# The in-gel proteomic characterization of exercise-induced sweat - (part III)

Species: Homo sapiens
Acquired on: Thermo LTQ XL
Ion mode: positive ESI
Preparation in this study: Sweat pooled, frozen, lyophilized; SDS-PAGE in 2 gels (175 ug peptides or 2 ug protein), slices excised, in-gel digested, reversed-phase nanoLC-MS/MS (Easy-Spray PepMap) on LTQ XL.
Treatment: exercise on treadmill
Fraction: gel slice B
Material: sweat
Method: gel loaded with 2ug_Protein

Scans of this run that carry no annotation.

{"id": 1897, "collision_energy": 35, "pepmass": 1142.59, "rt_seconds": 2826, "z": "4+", "peaks": {"836.85": 427, "932.49": 373, "951.32": 344, "959.09": 357, "1045.71": 466, "1127.30": 352, "1201.24": 438, "1201.90": 489, "1437.61": 1000, "1438.55": 827}}

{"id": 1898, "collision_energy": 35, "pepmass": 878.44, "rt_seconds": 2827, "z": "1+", "peaks": {"551.33": 132, "761.42": 169, "764.60": 122, "765.44": 523, "833.55": 173, "843.49": 150, "850.50": 542, "859.58": 126, "860.54": 871, "861.45": 1000}}

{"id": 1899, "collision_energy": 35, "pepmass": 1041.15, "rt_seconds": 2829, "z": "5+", "peaks": {"1021.03": 273, "1023.42": 210, "1157.91": 389, "1178.93": 1000, "1197.20": 247, "1201.46": 231, "1205.05": 258, "1250.02": 567, "1311.70": 386, "1312.46": 548}}

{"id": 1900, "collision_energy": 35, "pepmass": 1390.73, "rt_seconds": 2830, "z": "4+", "peaks": {"1201.69": 541, "1343.64": 838, "1438.09": 870, "1475.12": 500, "1480.56": 838, "1506.23": 504, "1556.59": 470, "1561.37": 653, "1594.64": 1000, "1633.15": 872}}

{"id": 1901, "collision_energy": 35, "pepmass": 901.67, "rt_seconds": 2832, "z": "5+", "peaks": {"858.53": 297, "870.25": 394, "875.35": 156, "882.24": 333, "961.51": 268, "1062.11": 464, "1090.35": 1000, "1110.78": 318, "1138.35": 230, "1144.38": 302}}

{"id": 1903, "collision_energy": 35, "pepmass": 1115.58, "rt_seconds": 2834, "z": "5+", "peaks": {"964.25": 234, "1056.32": 247, "1099.07": 488, "1099.98": 636, "1103.46": 1000, "1213.11": 250, "1229.16": 502, "1257.40": 277, "1285.85": 278, "1343.69": 333}}

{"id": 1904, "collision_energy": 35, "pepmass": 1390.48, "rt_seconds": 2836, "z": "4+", "peaks": {"1201.63": 708, "1316.17": 598, "1343.92": 646, "1437.56": 691, "1480.83": 1000, "1556.01": 620, "1561.13": 585, "1561.83": 565, "1594.33": 667, "1633.11": 847}}

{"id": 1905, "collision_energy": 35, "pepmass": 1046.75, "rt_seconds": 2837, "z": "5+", "peaks": {"1002.55": 311, "1011.35": 213, "1013.43": 251, "1016.82": 274, "1020.64": 188, "1028.54": 1000, "1029.56": 531, "1164.83": 299, "1186.60": 180, "1208.18": 292}}

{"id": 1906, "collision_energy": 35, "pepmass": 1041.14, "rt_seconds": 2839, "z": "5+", "peaks": {"1020.29": 303, "1022.81": 410, "1023.70": 278, "1024.76": 368, "1123.77": 392, "1157.68": 465, "1178.23": 350, "1249.46": 419, "1250.06": 312, "1311.79": 1000}}

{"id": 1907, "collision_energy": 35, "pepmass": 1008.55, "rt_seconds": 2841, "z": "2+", "peaks": {"836.58": 847, "837.21": 502, "845.55": 365, "932.59": 660, "951.14": 1000, "951.83": 466, "971.60": 519, "1045.56": 763, "1084.66": 362, "1201.69": 638}}

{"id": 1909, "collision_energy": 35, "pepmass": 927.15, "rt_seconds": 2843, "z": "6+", "peaks": {"858.65": 654, "900.52": 499, "904.01": 933, "968.48": 562, "1129.75": 527, "1138.57": 625, "1144.21": 483, "1157.83": 537, "1196.91": 486, "1201.40": 1000}}

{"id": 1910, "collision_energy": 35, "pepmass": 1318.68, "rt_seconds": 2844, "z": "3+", "peaks": {"832.16": 200, "1180.35": 190, "1230.00": 147, "1407.73": 292, "1408.35": 257, "1464.56": 312, "1515.17": 1000, "1564.64": 351, "1657.71": 213, "1693.48": 149}}

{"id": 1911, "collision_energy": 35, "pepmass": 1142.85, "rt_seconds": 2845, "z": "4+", "peaks": {"932.53": 329, "958.71": 337, "1045.69": 407, "1126.84": 406, "1201.65": 693, "1213.55": 308, "1251.27": 352, "1428.99": 323, "1437.70": 1000, "1438.67": 406}}

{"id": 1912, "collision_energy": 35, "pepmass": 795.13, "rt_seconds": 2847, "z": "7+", "peaks": {"758.53": 568, "772.03": 443, "775.25": 408, "780.37": 1000, "845.41": 351, "858.76": 443, "904.05": 606, "968.30": 361, "968.98": 368, "1144.40": 491}}

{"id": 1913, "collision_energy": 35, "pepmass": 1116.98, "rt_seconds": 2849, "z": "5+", "peaks": {"958.90": 617, "1102.17": 464, "1105.82": 549, "1171.39": 540, "1201.95": 669, "1202.83": 505, "1225.26": 1000, "1260.00": 622, "1281.93": 501, "1288.40": 466}}

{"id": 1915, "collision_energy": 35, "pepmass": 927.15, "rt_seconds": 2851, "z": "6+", "peaks": {"758.51": 614, "858.67": 613, "900.34": 676, "903.85": 993, "968.41": 906, "1129.62": 1000, "1144.44": 715, "1157.81": 637, "1196.72": 784, "1201.28": 856}}

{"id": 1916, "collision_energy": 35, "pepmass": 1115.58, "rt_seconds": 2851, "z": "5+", "peaks": {"964.44": 258, "1056.21": 286, "1099.19": 321, "1100.01": 523, "1103.33": 1000, "1200.35": 310, "1212.95": 282, "1229.09": 478, "1257.36": 311, "1285.84": 231}}

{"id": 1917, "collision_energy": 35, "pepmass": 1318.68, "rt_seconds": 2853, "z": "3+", "peaks": {"831.98": 204, "1180.38": 278, "1350.57": 212, "1408.12": 772, "1464.62": 360, "1514.72": 467, "1515.34": 1000, "1564.67": 447, "1600.15": 221, "1693.48": 255}}

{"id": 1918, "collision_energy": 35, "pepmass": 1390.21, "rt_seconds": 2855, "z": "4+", "peaks": {"1201.47": 455, "1316.18": 584, "1344.20": 474, "1437.57": 1000, "1480.53": 635, "1481.15": 453, "1523.86": 558, "1561.20": 562, "1594.48": 652, "1632.79": 655}}

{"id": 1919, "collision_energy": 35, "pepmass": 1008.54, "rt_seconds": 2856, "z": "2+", "peaks": {"758.51": 366, "836.79": 1000, "845.55": 325, "932.60": 678, "951.14": 635, "951.78": 516, "971.56": 455, "990.87": 298, "1045.66": 656, "1201.80": 576}}

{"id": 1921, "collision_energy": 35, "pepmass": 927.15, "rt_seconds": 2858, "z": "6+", "peaks": {"780.24": 238, "858.58": 239, "903.97": 1000, "957.58": 295, "1110.68": 225, "1129.49": 321, "1138.24": 266, "1144.34": 303, "1196.75": 275, "1201.20": 628}}

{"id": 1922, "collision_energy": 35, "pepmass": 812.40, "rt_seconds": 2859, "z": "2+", "peaks": {"409.31": 365, "538.34": 537, "663.32": 280, "701.45": 1000, "705.58": 407, "923.46": 697, "961.57": 546, "1086.47": 483, "1149.57": 652, "1215.49": 421}}

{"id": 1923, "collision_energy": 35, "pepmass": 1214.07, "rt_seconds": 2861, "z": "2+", "peaks": {"774.47": 253, "921.52": 532, "1149.46": 206, "1278.71": 1000, "1279.70": 354, "1409.66": 407, "1524.73": 314, "1671.89": 231, "1785.76": 303, "1786.77": 188}}

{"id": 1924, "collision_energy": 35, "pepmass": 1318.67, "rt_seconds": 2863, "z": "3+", "peaks": {"832.02": 136, "1350.42": 124, "1407.72": 226, "1408.36": 283, "1464.60": 282, "1515.18": 1000, "1564.66": 375, "1600.27": 140, "1692.89": 114, "1814.86": 126}}

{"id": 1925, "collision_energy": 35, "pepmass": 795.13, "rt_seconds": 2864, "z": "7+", "peaks": {"758.54": 517, "771.37": 580, "776.58": 380, "780.05": 1000, "858.63": 464, "877.99": 432, "911.18": 499, "922.83": 323, "926.54": 360, "968.32": 537}}

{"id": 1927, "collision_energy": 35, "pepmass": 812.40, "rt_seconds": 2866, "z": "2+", "peaks": {"409.26": 321, "538.37": 621, "663.31": 268, "701.38": 1000, "705.39": 272, "923.42": 652, "961.58": 602, "1086.49": 425, "1149.71": 658, "1215.50": 404}}

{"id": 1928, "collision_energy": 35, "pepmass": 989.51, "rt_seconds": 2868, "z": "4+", "peaks": {"672.09": 665, "730.52": 612, "890.62": 680, "968.34": 545, "970.55": 602, "971.55": 1000, "974.33": 895, "1015.74": 581, "1162.14": 761, "1343.49": 646}}

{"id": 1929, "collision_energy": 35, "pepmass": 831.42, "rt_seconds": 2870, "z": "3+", "peaks": {"890.22": 259, "956.21": 251, "963.77": 648, "991.27": 366, "992.27": 213, "999.30": 1000, "1047.91": 169, "1055.60": 445, "1056.27": 393, "1112.34": 392}}

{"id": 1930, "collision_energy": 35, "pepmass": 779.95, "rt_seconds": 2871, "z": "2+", "peaks": {"514.35": 260, "601.58": 349, "658.14": 307, "664.37": 252, "666.34": 262, "751.44": 319, "761.45": 511, "762.44": 1000, "932.58": 584, "1045.58": 490}}

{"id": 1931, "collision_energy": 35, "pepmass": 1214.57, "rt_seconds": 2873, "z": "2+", "peaks": {"774.52": 214, "885.50": 192, "921.53": 610, "972.93": 168, "1278.73": 1000, "1279.75": 286, "1409.68": 346, "1524.79": 365, "1525.80": 166, "1785.79": 189}}

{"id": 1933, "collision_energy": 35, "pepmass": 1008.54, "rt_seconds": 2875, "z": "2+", "peaks": {"758.49": 222, "836.83": 706, "845.48": 192, "932.53": 441, "951.34": 1000, "971.63": 284, "991.36": 209, "1045.60": 402, "1084.70": 251, "1201.75": 399}}

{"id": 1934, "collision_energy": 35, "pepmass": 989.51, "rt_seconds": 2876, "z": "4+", "peaks": {"731.31": 652, "867.99": 571, "910.81": 1000, "922.89": 805, "946.43": 495, "954.88": 808, "964.47": 516, "968.93": 700, "1121.28": 467, "1260.28": 870}}

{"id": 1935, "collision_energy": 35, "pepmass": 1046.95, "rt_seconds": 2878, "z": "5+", "peaks": {"1002.71": 487, "1003.82": 210, "1016.23": 234, "1017.05": 206, "1028.65": 1000, "1029.63": 681, "1030.53": 222, "1164.89": 466, "1203.60": 260, "1208.28": 660}}

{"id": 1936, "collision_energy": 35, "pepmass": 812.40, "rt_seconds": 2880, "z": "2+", "peaks": {"409.22": 360, "538.34": 530, "663.29": 269, "701.42": 1000, "705.63": 404, "923.37": 711, "961.52": 529, "1086.46": 443, "1149.65": 672, "1215.50": 422}}

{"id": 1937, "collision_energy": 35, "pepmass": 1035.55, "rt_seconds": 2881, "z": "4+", "peaks": {"932.58": 399, "953.24": 642, "959.25": 1000, "1008.86": 392, "1020.39": 397, "1022.53": 584, "1201.45": 869, "1202.45": 503, "1265.61": 514, "1437.68": 527}}

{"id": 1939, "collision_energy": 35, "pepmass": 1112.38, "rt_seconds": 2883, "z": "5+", "peaks": {"959.07": 660, "1053.33": 542, "1171.76": 523, "1196.63": 473, "1201.94": 549, "1224.58": 394, "1225.29": 1000, "1281.95": 538, "1343.58": 422, "1438.55": 395}}

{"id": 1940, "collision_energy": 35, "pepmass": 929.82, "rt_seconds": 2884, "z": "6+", "peaks": {"758.45": 896, "858.65": 575, "903.59": 654, "907.09": 1000, "960.84": 896, "1133.51": 601, "1138.65": 572, "1144.18": 508, "1200.80": 977, "1205.41": 855}}

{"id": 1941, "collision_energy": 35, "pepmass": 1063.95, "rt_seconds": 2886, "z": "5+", "peaks": {"1030.53": 141, "1034.12": 289, "1037.57": 187, "1045.71": 202, "1046.76": 135, "1157.96": 325, "1179.48": 555, "1196.95": 342, "1201.26": 1000, "1332.77": 119}}

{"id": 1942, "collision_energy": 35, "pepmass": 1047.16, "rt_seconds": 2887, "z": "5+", "peaks": {"1002.54": 236, "1003.82": 176, "1009.54": 213, "1010.31": 178, "1016.56": 269, "1017.53": 181, "1028.69": 1000, "1029.77": 528, "1164.69": 490, "1208.18": 421}}

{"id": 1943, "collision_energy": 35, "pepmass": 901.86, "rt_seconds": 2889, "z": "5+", "peaks": {"854.25": 284, "870.06": 555, "870.82": 466, "883.84": 522, "889.52": 297, "1033.47": 265, "1062.11": 546, "1090.39": 1000, "1111.04": 250, "1144.52": 298}}

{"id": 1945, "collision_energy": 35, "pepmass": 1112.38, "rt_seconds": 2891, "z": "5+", "peaks": {"959.41": 353, "1052.98": 353, "1171.57": 685, "1196.22": 428, "1201.82": 381, "1220.66": 475, "1225.15": 1000, "1253.46": 471, "1282.00": 484, "1437.59": 365}}

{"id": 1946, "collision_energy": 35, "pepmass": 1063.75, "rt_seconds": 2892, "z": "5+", "peaks": {"758.60": 332, "1031.71": 278, "1033.56": 324, "1045.61": 556, "1046.50": 482, "1101.11": 247, "1129.58": 384, "1157.75": 1000, "1183.86": 298, "1201.27": 608}}

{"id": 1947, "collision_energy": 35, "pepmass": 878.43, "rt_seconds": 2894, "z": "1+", "peaks": {"761.40": 134, "765.39": 534, "779.38": 161, "833.59": 129, "843.50": 180, "850.00": 155, "850.60": 488, "859.66": 164, "860.49": 809, "861.49": 1000}}

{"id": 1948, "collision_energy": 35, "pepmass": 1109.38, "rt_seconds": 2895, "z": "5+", "peaks": {"932.52": 393, "1045.67": 432, "1049.83": 387, "1167.92": 508, "1192.83": 578, "1221.04": 1000, "1221.80": 476, "1249.29": 401, "1250.00": 370, "1278.01": 578}}

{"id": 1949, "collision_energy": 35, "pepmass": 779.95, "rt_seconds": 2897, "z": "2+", "peaks": {"514.27": 402, "601.60": 427, "658.14": 410, "666.26": 394, "751.40": 328, "758.46": 410, "761.53": 736, "762.46": 1000, "932.60": 736, "1045.69": 598}}

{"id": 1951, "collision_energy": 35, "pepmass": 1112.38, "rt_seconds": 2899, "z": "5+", "peaks": {"959.29": 346, "1053.04": 292, "1171.26": 241, "1196.24": 458, "1201.96": 349, "1225.19": 1000, "1253.07": 315, "1281.89": 404, "1343.58": 289, "1437.63": 295}}

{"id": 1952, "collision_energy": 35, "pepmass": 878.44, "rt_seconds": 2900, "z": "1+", "peaks": {"761.38": 125, "765.56": 564, "779.42": 153, "833.42": 229, "843.49": 138, "849.86": 138, "850.46": 595, "859.93": 281, "860.64": 743, "861.61": 1000}}

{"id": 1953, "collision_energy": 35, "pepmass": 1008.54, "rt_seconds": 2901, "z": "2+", "peaks": {"836.80": 1000, "845.57": 273, "932.61": 602, "951.14": 634, "951.76": 508, "971.52": 488, "991.02": 233, "1045.63": 551, "1084.64": 258, "1201.73": 563}}

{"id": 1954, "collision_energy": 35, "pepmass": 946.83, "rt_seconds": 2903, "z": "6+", "peaks": {"388.29": 541, "622.77": 731, "808.79": 493, "816.97": 679, "832.29": 512, "902.56": 743, "928.56": 514, "930.63": 497, "1123.19": 727, "1194.83": 1000}}

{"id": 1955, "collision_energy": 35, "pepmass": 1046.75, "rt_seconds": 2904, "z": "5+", "peaks": {"1028.56": 1000, "1029.77": 825, "1136.95": 316, "1164.93": 860, "1191.44": 369, "1203.32": 434, "1204.10": 497, "1208.78": 345, "1212.54": 342, "1264.50": 308}}

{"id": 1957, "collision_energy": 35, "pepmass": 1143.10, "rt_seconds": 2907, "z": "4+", "peaks": {"836.89": 321, "932.56": 357, "951.37": 314, "958.89": 379, "1045.52": 396, "1201.62": 738, "1202.58": 455, "1437.08": 355, "1438.05": 1000, "1439.04": 439}}

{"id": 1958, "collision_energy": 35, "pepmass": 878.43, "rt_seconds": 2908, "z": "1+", "peaks": {"551.27": 147, "761.40": 120, "764.90": 262, "765.51": 439, "779.44": 165, "833.51": 158, "843.50": 214, "850.50": 573, "860.52": 998, "861.54": 1000}}

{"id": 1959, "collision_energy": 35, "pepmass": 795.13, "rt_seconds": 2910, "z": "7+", "peaks": {"758.40": 569, "775.06": 524, "776.76": 535, "780.09": 1000, "781.01": 436, "845.87": 541, "858.62": 606, "878.21": 718, "926.43": 937, "968.49": 876}}

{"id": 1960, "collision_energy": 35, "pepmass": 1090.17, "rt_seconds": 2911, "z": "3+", "peaks": {"959.17": 676, "1046.93": 776, "1053.43": 982, "1063.47": 963, "1072.66": 1000, "1075.58": 690, "1221.03": 718, "1287.57": 709, "1424.29": 844, "1511.17": 989}}

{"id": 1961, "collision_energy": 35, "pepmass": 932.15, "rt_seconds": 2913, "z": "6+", "peaks": {"758.42": 595, "780.21": 504, "794.04": 381, "902.59": 377, "903.88": 665, "914.65": 1000, "915.67": 648, "1138.56": 351, "1201.45": 450, "1208.54": 578}}

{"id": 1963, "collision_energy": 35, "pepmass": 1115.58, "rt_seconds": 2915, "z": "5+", "peaks": {"1099.36": 511, "1100.20": 442, "1103.38": 1000, "1175.46": 312, "1200.30": 284, "1201.85": 242, "1212.99": 227, "1224.78": 247, "1229.09": 326, "1343.34": 248}}

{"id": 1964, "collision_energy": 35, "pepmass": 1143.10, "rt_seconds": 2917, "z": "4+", "peaks": {"836.93": 442, "932.64": 548, "1045.67": 460, "1075.98": 442, "1202.00": 753, "1213.27": 618, "1429.09": 456, "1437.15": 468, "1437.80": 878, "1438.52": 1000}}

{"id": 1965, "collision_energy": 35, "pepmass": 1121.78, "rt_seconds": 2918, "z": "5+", "peaks": {"1007.23": 456, "1008.61": 281, "1093.68": 438, "1102.65": 485, "1103.67": 802, "1104.80": 904, "1105.79": 500, "1108.84": 1000, "1176.68": 283, "1201.97": 398}}

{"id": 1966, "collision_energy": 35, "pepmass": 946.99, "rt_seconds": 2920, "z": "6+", "peaks": {"410.12": 451, "813.73": 532, "854.20": 615, "928.54": 1000, "929.49": 916, "931.89": 698, "1018.05": 746, "1069.00": 565, "1143.78": 710, "1320.23": 515}}

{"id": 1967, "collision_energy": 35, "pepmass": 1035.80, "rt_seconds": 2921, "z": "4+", "peaks": {"932.54": 361, "951.19": 370, "953.05": 421, "959.16": 1000, "1017.77": 350, "1110.89": 466, "1201.55": 997, "1202.63": 402, "1248.75": 336, "1438.24": 468}}

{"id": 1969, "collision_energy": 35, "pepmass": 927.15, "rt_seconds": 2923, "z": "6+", "peaks": {"758.46": 374, "858.57": 395, "900.41": 581, "903.80": 1000, "968.30": 393, "972.83": 396, "1129.86": 422, "1138.39": 380, "1144.35": 474, "1201.31": 647}}

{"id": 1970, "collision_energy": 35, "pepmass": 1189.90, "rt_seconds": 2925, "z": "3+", "peaks": {"1077.69": 556, "1078.60": 392, "1159.70": 655, "1162.91": 319, "1167.50": 266, "1196.16": 1000, "1245.40": 743, "1246.19": 395, "1354.86": 421, "1546.61": 295}}

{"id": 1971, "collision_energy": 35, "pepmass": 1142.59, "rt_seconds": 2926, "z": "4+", "peaks": {"932.59": 222, "958.80": 226, "1045.75": 227, "1201.86": 492, "1207.28": 168, "1259.20": 195, "1288.85": 186, "1332.07": 187, "1437.84": 1000, "1438.94": 172}}

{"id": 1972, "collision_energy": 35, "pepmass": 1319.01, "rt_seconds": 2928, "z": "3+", "peaks": {"832.18": 113, "1229.89": 130, "1407.71": 262, "1408.55": 136, "1464.20": 176, "1464.90": 117, "1515.07": 1000, "1564.36": 153, "1565.09": 220, "1657.65": 181}}

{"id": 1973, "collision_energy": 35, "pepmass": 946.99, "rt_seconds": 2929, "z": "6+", "peaks": {"783.83": 224, "841.48": 197, "906.27": 410, "918.71": 336, "928.45": 250, "929.63": 1000, "930.52": 167, "932.44": 165, "934.83": 174, "1194.96": 180}}

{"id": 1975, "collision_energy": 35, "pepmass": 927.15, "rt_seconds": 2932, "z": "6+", "peaks": {"858.55": 458, "882.32": 407, "900.14": 396, "903.88": 1000, "968.35": 521, "1129.95": 468, "1138.37": 417, "1144.35": 450, "1157.77": 494, "1201.23": 764}}

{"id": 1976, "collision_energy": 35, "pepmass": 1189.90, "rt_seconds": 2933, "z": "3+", "peaks": {"1077.14": 259, "1077.85": 603, "1078.61": 262, "1159.51": 804, "1160.51": 375, "1196.49": 694, "1245.69": 1000, "1314.68": 271, "1354.81": 486, "1496.45": 235}}

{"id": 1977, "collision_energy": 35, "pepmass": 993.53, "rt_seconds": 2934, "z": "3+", "peaks": {"712.54": 827, "813.52": 486, "880.55": 405, "975.54": 393, "976.60": 635, "1026.90": 436, "1083.58": 756, "1124.99": 324, "1134.11": 1000, "1134.88": 416}}

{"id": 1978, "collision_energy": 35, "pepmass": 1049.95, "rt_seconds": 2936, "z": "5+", "peaks": {"1014.11": 299, "1022.49": 298, "1031.66": 1000, "1032.60": 499, "1035.42": 449, "1036.58": 300, "1082.50": 292, "1146.27": 354, "1207.40": 273, "1225.56": 250}}

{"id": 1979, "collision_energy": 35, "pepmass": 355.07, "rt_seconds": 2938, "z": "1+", "peaks": {"267.01": 1000, "284.86": 152, "337.14": 45, "339.17": 38}}

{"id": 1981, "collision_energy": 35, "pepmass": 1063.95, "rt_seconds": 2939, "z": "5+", "peaks": {"1004.53": 314, "1026.71": 328, "1038.18": 322, "1045.74": 549, "1157.80": 1000, "1160.13": 295, "1179.39": 567, "1196.49": 330, "1201.04": 985, "1376.80": 276}}

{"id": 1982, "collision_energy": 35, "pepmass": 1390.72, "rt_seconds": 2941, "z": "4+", "peaks": {"1045.52": 536, "1201.70": 619, "1343.38": 543, "1437.30": 497, "1438.19": 544, "1480.65": 1000, "1523.67": 646, "1561.23": 750, "1594.34": 799, "1632.69": 741}}

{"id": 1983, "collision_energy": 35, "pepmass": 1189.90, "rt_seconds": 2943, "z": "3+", "peaks": {"1077.58": 1000, "1078.66": 599, "1159.59": 630, "1160.64": 547, "1167.24": 317, "1196.34": 571, "1245.82": 818, "1314.58": 506, "1354.60": 665, "1496.11": 294}}

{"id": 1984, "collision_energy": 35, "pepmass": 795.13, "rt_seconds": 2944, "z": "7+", "peaks": {"758.55": 499, "771.46": 737, "775.98": 437, "776.88": 812, "777.88": 645, "780.28": 1000, "877.85": 468, "878.55": 519, "957.71": 691, "968.15": 536}}

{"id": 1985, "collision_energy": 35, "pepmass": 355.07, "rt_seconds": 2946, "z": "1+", "peaks": {"266.99": 1000, "285.06": 132, "337.04": 59, "339.06": 43}}

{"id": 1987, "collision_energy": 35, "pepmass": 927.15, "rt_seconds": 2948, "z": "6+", "peaks": {"858.39": 413, "900.27": 506, "903.96": 1000, "968.53": 502, "972.80": 500, "1129.62": 458, "1144.61": 387, "1157.75": 365, "1182.10": 473, "1201.32": 949}}

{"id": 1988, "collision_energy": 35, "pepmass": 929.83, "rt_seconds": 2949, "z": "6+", "peaks": {"758.50": 966, "858.37": 503, "896.33": 537, "903.47": 1000, "907.08": 606, "960.73": 839, "1133.27": 497, "1144.45": 861, "1183.57": 503, "1205.41": 838}}

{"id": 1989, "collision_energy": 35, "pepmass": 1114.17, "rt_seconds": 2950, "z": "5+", "peaks": {"964.33": 246, "1056.28": 341, "1099.32": 284, "1099.93": 523, "1103.32": 1000, "1213.26": 221, "1224.76": 276, "1228.99": 342, "1285.83": 233, "1343.46": 221}}

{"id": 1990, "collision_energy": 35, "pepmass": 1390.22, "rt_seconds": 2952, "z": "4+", "peaks": {"951.44": 584, "1201.57": 1000, "1316.19": 796, "1343.63": 456, "1437.20": 478, "1437.97": 864, "1481.17": 506, "1506.44": 406, "1555.56": 387, "1594.30": 940}}

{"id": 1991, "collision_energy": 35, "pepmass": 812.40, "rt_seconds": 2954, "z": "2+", "peaks": {"538.32": 701, "701.42": 1000, "793.59": 389, "794.51": 403, "923.44": 791, "961.67": 897, "1086.41": 604, "1149.62": 818, "1215.58": 457, "1449.63": 446}}

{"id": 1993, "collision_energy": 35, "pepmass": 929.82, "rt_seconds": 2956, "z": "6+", "peaks": {"758.45": 662, "858.53": 466, "903.73": 842, "907.18": 591, "960.66": 558, "1133.66": 392, "1138.44": 425, "1144.36": 467, "1200.93": 405, "1205.50": 1000}}

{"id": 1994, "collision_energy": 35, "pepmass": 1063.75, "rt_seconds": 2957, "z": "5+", "peaks": {"1026.61": 138, "1030.37": 296, "1033.86": 411, "1034.52": 137, "1045.40": 126, "1129.72": 220, "1157.81": 545, "1179.47": 884, "1196.65": 193, "1201.26": 1000}}

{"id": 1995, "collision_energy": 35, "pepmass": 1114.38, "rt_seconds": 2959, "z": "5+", "peaks": {"1098.97": 324, "1099.92": 685, "1103.28": 1000, "1175.54": 324, "1201.64": 298, "1209.35": 284, "1212.97": 389, "1225.35": 330, "1229.24": 438, "1286.05": 323}}

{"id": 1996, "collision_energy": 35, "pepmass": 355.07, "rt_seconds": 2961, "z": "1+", "peaks": {"267.03": 1000, "284.90": 134, "337.09": 49, "339.09": 41}}

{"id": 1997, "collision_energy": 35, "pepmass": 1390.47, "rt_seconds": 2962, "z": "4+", "peaks": {"1201.82": 779, "1316.33": 742, "1343.51": 762, "1437.62": 1000, "1480.88": 917, "1561.75": 657, "1594.31": 663, "1595.10": 532, "1626.89": 666, "1633.03": 518}}

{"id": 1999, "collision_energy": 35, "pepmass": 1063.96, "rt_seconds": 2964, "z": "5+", "peaks": {"1034.07": 265, "1045.42": 128, "1129.74": 142, "1157.83": 406, "1179.57": 730, "1196.78": 258, "1201.30": 1000, "1255.20": 157, "1259.72": 128, "1264.05": 114}}

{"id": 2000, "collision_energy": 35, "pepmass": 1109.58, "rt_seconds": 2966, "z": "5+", "peaks": {"932.58": 696, "1045.67": 661, "1046.77": 625, "1139.65": 645, "1192.69": 597, "1201.50": 1000, "1220.66": 681, "1221.73": 926, "1249.94": 913, "1278.60": 663}}

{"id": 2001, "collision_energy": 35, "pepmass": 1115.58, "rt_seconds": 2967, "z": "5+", "peaks": {"959.34": 253, "1056.39": 230, "1094.01": 213, "1099.63": 428, "1100.40": 396, "1103.26": 1000, "1225.31": 331, "1228.97": 485, "1257.11": 212, "1285.61": 249}}

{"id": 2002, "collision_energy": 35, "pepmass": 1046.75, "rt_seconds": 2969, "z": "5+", "peaks": {"1026.00": 382, "1027.98": 712, "1028.96": 960, "1029.88": 393, "1032.11": 320, "1136.40": 493, "1164.67": 1000, "1185.97": 338, "1208.10": 905, "1208.79": 511}}

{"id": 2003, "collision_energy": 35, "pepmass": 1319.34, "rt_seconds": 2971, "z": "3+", "peaks": {"832.24": 214, "867.90": 152, "1230.04": 146, "1407.99": 609, "1453.26": 167, "1464.60": 163, "1515.16": 1000, "1564.39": 217, "1657.59": 199, "1693.12": 190}}

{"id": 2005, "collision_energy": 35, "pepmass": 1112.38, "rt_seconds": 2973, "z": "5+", "peaks": {"958.96": 695, "1053.38": 819, "1171.61": 903, "1196.44": 1000, "1201.56": 836, "1224.68": 590, "1225.29": 869, "1253.46": 538, "1281.92": 578, "1437.88": 765}}

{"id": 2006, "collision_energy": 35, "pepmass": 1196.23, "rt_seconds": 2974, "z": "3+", "peaks": {"1162.71": 274, "1263.33": 550, "1326.99": 624, "1383.52": 807, "1419.08": 896, "1484.32": 575, "1484.93": 1000, "1533.88": 478, "1534.77": 358, "1656.52": 615}}

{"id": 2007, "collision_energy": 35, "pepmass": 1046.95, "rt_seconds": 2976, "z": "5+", "peaks": {"1011.56": 352, "1026.27": 334, "1028.09": 423, "1028.71": 677, "1029.74": 528, "1164.96": 1000, "1207.40": 674, "1208.22": 326, "1212.67": 461, "1407.78": 400}}

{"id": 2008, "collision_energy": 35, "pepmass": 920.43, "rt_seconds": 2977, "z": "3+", "peaks": {"466.41": 406, "542.24": 870, "902.62": 606, "1028.17": 493, "1090.59": 412, "1109.72": 973, "1110.42": 492, "1197.26": 602, "1202.39": 1000, "1291.31": 391}}

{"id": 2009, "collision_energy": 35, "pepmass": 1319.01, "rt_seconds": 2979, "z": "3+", "peaks": {"1286.21": 261, "1406.17": 353, "1407.86": 270, "1421.23": 279, "1452.75": 637, "1464.36": 333, "1514.70": 1000, "1564.42": 458, "1599.93": 367, "1657.36": 272}}

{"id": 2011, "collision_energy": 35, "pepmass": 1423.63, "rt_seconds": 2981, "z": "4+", "peaks": {"1383.69": 515, "1388.96": 532, "1394.01": 459, "1404.90": 604, "1548.78": 632, "1551.60": 459, "1558.98": 664, "1581.93": 455, "1678.84": 1000, "1800.67": 575}}

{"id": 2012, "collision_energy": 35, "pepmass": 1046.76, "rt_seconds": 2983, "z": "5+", "peaks": {"1016.74": 296, "1028.62": 638, "1029.74": 277, "1164.73": 809, "1165.57": 388, "1186.72": 323, "1191.55": 258, "1203.89": 571, "1208.19": 1000, "1213.18": 257}}

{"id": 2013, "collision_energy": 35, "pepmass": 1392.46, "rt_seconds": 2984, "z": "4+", "peaks": {"1202.22": 632, "1316.80": 409, "1475.76": 573, "1481.52": 629, "1506.62": 388, "1547.39": 1000, "1562.11": 497, "1580.51": 409, "1595.27": 421, "1596.16": 635}}

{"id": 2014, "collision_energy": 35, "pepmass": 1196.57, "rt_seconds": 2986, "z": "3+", "peaks": {"1077.52": 1000, "1078.58": 325, "1178.70": 351, "1262.79": 399, "1318.04": 300, "1383.27": 642, "1418.91": 385, "1484.85": 300, "1534.15": 725, "1656.66": 306}}

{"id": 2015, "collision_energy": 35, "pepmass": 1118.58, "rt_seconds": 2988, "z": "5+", "peaks": {"1058.37": 595, "1101.32": 506, "1102.10": 1000, "1166.76": 473, "1196.25": 494, "1220.74": 470, "1224.87": 703, "1230.85": 521, "1258.76": 489, "1322.95": 490}}

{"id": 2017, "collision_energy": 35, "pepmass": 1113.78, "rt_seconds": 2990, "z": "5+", "peaks": {"1092.30": 526, "1093.27": 539, "1099.23": 659, "1103.23": 1000, "1201.64": 529, "1227.12": 520, "1229.08": 519, "1325.13": 591, "1325.94": 566, "1358.18": 727}}

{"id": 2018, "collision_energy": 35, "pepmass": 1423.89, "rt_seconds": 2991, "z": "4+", "peaks": {"1383.33": 951, "1394.40": 410, "1397.74": 835, "1399.22": 449, "1401.29": 1000, "1406.05": 843, "1526.95": 458, "1565.27": 487, "1574.26": 438, "1838.32": 356}}

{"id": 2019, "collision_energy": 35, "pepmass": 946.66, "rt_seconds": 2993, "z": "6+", "peaks": {"918.90": 1000, "927.03": 521, "929.55": 909, "935.16": 590, "984.38": 816, "1072.60": 740, "1106.21": 543, "1121.28": 524, "1121.96": 573, "1175.83": 557}}

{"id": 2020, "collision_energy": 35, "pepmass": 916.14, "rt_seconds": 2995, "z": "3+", "peaks": {"854.88": 107, "858.63": 423, "882.16": 128, "882.79": 108, "886.89": 125, "897.66": 158, "898.65": 133, "1054.00": 115, "1072.87": 167, "1286.86": 1000}}

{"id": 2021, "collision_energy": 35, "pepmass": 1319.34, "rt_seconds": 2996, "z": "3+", "peaks": {"1180.24": 259, "1407.70": 387, "1408.46": 257, "1452.80": 251, "1464.69": 448, "1514.67": 775, "1515.42": 1000, "1564.73": 415, "1657.60": 606, "1693.46": 320}}

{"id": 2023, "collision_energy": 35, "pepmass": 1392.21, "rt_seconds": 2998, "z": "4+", "peaks": {"1438.07": 106, "1476.21": 412, "1514.23": 133, "1547.70": 1000, "1580.90": 332, "1604.77": 132, "1642.74": 312, "1666.55": 213, "1709.63": 206, "1747.43": 163}}

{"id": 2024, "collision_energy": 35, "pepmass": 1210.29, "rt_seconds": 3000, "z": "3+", "peaks": {"1008.57": 430, "1084.04": 1000, "1182.44": 714, "1188.88": 344, "1192.39": 511, "1461.67": 766, "1543.41": 375, "1632.38": 308, "1705.81": 280, "1741.59": 302}}

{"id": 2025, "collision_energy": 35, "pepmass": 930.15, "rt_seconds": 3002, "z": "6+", "peaks": {"758.49": 822, "858.85": 555, "903.93": 677, "907.03": 1000, "1138.57": 418, "1161.81": 438, "1184.00": 430, "1200.70": 411, "1205.20": 737, "1206.07": 476}}

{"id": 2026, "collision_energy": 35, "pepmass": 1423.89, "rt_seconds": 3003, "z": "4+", "peaks": {"1338.54": 682, "1361.89": 559, "1401.30": 970, "1405.24": 585, "1507.66": 897, "1534.33": 553, "1553.76": 791, "1557.43": 908, "1640.58": 1000, "1703.34": 594}}

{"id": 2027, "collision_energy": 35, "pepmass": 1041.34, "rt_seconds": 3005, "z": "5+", "peaks": {"1023.18": 596, "1025.29": 595, "1026.07": 508, "1026.77": 628, "1124.19": 565, "1143.57": 567, "1157.74": 1000, "1211.97": 695, "1311.84": 652, "1424.93": 594}}

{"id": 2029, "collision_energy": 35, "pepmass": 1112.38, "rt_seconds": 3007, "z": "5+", "peaks": {"932.56": 352, "959.03": 697, "1053.56": 867, "1171.60": 575, "1196.36": 802, "1201.84": 601, "1225.24": 1000, "1253.43": 707, "1282.00": 590, "1438.13": 622}}

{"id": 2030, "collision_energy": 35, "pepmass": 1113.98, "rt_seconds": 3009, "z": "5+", "peaks": {"1093.50": 512, "1099.10": 515, "1099.85": 452, "1102.95": 1000, "1213.11": 399, "1215.54": 591, "1216.53": 768, "1225.11": 610, "1228.98": 538, "1343.54": 478}}

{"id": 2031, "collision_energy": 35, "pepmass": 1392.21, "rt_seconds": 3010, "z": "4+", "peaks": {"1438.13": 164, "1476.34": 492, "1514.33": 140, "1547.08": 258, "1547.96": 1000, "1580.65": 341, "1642.63": 203, "1666.45": 424, "1747.16": 140, "1747.94": 150}}

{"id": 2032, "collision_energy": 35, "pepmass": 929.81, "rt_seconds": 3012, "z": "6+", "peaks": {"758.44": 518, "766.62": 290, "858.52": 385, "903.83": 1000, "907.25": 526, "912.16": 260, "998.80": 468, "1133.45": 425, "1144.17": 478, "1205.09": 640}}

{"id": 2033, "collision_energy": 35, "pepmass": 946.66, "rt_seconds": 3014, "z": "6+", "peaks": {"919.19": 770, "921.65": 693, "926.95": 1000, "928.15": 872, "929.47": 937, "967.09": 765, "1109.60": 877, "1182.18": 542, "1188.44": 790, "1445.71": 769}}

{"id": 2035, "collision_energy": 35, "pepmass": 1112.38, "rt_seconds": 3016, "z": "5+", "peaks": {"959.20": 458, "1053.57": 310, "1171.34": 396, "1196.37": 572, "1201.86": 366, "1220.95": 296, "1224.96": 1000, "1253.09": 303, "1281.78": 443, "1437.59": 310}}

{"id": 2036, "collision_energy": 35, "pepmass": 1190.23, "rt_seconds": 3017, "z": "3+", "peaks": {"1077.53": 1000, "1078.67": 514, "1159.56": 365, "1160.58": 381, "1162.24": 504, "1172.43": 365, "1245.77": 630, "1314.72": 371, "1319.74": 441, "1354.89": 369}}

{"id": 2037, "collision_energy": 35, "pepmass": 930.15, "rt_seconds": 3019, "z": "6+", "peaks": {"758.59": 578, "853.88": 452, "882.40": 382, "903.00": 392, "904.10": 521, "907.11": 470, "1037.35": 401, "1138.59": 410, "1200.81": 480, "1205.28": 1000}}
